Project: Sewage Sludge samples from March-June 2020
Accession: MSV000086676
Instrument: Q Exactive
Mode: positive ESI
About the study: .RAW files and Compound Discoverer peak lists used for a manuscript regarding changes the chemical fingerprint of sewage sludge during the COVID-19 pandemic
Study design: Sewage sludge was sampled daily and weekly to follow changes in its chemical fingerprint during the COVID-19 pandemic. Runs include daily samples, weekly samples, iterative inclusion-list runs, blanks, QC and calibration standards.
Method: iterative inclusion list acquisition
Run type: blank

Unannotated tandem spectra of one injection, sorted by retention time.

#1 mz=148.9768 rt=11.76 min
strong (>30%): 65.0393 91.0577 121.0286 121.0392
medium (5-30%): 121.9662

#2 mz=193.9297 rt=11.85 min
strong (>30%): 135.0436 149.0592 167.9679 188.9246
medium (5-30%): 50.9929 58.0660 70.0058 90.9301 133.9265 148.8879 163.8602 187.1989 193.9302

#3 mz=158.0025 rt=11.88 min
strong (>30%): 125.0024
medium (5-30%): 97.0079 106.9922
weak (<5%): 61.9125

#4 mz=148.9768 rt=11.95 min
strong (>30%): 121.0285
medium (5-30%): 65.0265 82.0219 123.9310

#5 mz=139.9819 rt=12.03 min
strong (>30%): 116.9659 139.9815
medium (5-30%): 111.9686 129.9791

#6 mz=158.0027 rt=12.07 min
strong (>30%): 125.0026
medium (5-30%): 97.0079 106.9923
weak (<5%): 70.9991

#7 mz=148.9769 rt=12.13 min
strong (>30%): 121.0288
medium (5-30%): 65.0394 126.9042

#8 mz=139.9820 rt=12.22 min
strong (>30%): 116.9659 139.9819
medium (5-30%): 111.9685 129.9794

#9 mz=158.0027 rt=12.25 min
strong (>30%): 125.0025
medium (5-30%): 97.0079 106.9921
weak (<5%): 96.0504

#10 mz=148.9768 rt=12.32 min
strong (>30%): 121.0288
medium (5-30%): 61.0893 65.0393 77.0280 121.0374

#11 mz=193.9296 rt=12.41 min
strong (>30%): 135.0438 149.0596 188.9245
medium (5-30%): 58.0663 97.1169 131.9742 133.9262 167.9683

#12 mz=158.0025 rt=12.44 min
strong (>30%): 97.0080 125.0024
medium (5-30%): 106.9924
weak (<5%): 83.9240 153.8976

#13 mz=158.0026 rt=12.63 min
strong (>30%): 97.0080 125.0025
medium (5-30%): 106.9922
weak (<5%): 71.8811

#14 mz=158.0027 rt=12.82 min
strong (>30%): 97.0081 125.0026
medium (5-30%): 106.9922
weak (<5%): 109.0027 121.1546 143.0130

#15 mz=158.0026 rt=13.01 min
strong (>30%): 97.0079 125.0025
medium (5-30%): 106.9921
weak (<5%): 61.0497 112.8696 125.0339

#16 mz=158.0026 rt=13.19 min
strong (>30%): 97.0080 125.0025
medium (5-30%): 106.9919
weak (<5%): 70.0564 107.9582 130.8948

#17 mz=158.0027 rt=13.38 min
strong (>30%): 97.0080 125.0025
medium (5-30%): 106.9922
weak (<5%): 55.7529 68.1970 79.7088 109.3212

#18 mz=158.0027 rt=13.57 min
strong (>30%): 125.0025
medium (5-30%): 97.0080 106.9922
weak (<5%): 57.9415 66.9302 102.9131 124.8619

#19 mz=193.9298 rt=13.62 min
strong (>30%): 135.0436 149.0596 167.9678 188.9244
medium (5-30%): 50.9032 58.0660 75.8999 118.9036 133.9260 149.9575 170.9727 193.9301

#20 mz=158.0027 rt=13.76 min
strong (>30%): 97.0081 125.0025
medium (5-30%): 106.9920
weak (<5%): 154.8270 158.0032

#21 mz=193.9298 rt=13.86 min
strong (>30%): 135.0439 188.9244
medium (5-30%): 51.9858 58.0660 67.0530 97.9554 101.8934 131.9740 133.9268 142.9775 149.0597 167.9685 193.9301

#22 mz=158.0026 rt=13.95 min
strong (>30%): 97.0080 125.0026
medium (5-30%): 106.9922
weak (<5%): 55.5894 64.1187 75.7354 83.4135 91.2385 93.7834 104.2428 106.4840 126.6468

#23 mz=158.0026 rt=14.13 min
strong (>30%): 97.0080 125.0024
medium (5-30%): 106.9921
weak (<5%): 80.9702 87.9753

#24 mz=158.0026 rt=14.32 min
strong (>30%): 97.0080 125.0024
medium (5-30%): 106.9921
weak (<5%): 152.9971

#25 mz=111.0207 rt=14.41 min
strong (>30%): 78.9949 88.0047 97.0099 111.0205
medium (5-30%): 55.0551 76.1005 102.0416 106.0151 109.0409

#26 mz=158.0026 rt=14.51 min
strong (>30%): 97.0080 125.0025
medium (5-30%): 106.9922
weak (<5%): 56.9410 62.0713 118.0954 149.8370

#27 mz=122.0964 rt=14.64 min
strong (>30%): 122.0964
medium (5-30%): 116.9666
weak (<5%): 71.9410 74.0101 110.0224

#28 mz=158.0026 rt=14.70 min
strong (>30%): 97.0079 125.0025
medium (5-30%): 106.9922
weak (<5%): 78.9980

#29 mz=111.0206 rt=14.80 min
strong (>30%): 78.9949 88.0046 97.0099 111.0208
medium (5-30%): 51.9116 55.0552 96.0251 96.9429 106.0044 106.0152

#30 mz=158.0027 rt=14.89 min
strong (>30%): 97.0080 125.0025
medium (5-30%): 106.9921
weak (<5%): 116.9938

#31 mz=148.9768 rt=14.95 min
strong (>30%): 65.0393 105.0337 121.0283
medium (5-30%): 60.9725 63.0836 92.0136

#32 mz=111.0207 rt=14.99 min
strong (>30%): 78.9950 88.0047 97.0099 111.0208
medium (5-30%): 55.0551 83.0499 87.0046 106.0151
weak (<5%): 63.9729

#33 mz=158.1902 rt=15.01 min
strong (>30%): 97.0080 125.0025 158.1902
medium (5-30%): 55.9354 106.9922 146.9617
weak (<5%): 70.0318 71.0867 80.9743 125.9610 144.0964

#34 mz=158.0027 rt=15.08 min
strong (>30%): 125.0025
medium (5-30%): 97.0079 106.9923
weak (<5%): 57.0706 125.9421 131.0238 155.8830

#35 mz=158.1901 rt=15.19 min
strong (>30%): 97.0080 125.0025 158.1900
medium (5-30%): 55.9353 106.9923 128.9508 146.9612 153.9556
weak (<5%): 51.9032 68.0713 71.0861 78.9978 82.8841 96.0465 125.9618

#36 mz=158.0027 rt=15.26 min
strong (>30%): 97.0081 125.0026
medium (5-30%): 106.9922
weak (<5%): 57.0706 111.1010 119.1575 141.9038 152.9968

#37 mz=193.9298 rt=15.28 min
strong (>30%): 135.0439 188.9247
medium (5-30%): 133.9257 149.0598 167.9680 170.9148

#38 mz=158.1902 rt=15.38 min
strong (>30%): 97.0080 125.0025 158.1901
medium (5-30%): 55.9352 106.9921 146.9612 153.9556
weak (<5%): 55.9489 128.9509 135.9453 153.1399

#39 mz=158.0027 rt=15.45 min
strong (>30%): 97.0080 125.0025
medium (5-30%): 106.9922
weak (<5%): 78.9978

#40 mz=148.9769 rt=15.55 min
strong (>30%): 121.0286
medium (5-30%): 62.9531 65.0394 93.0702 148.9774
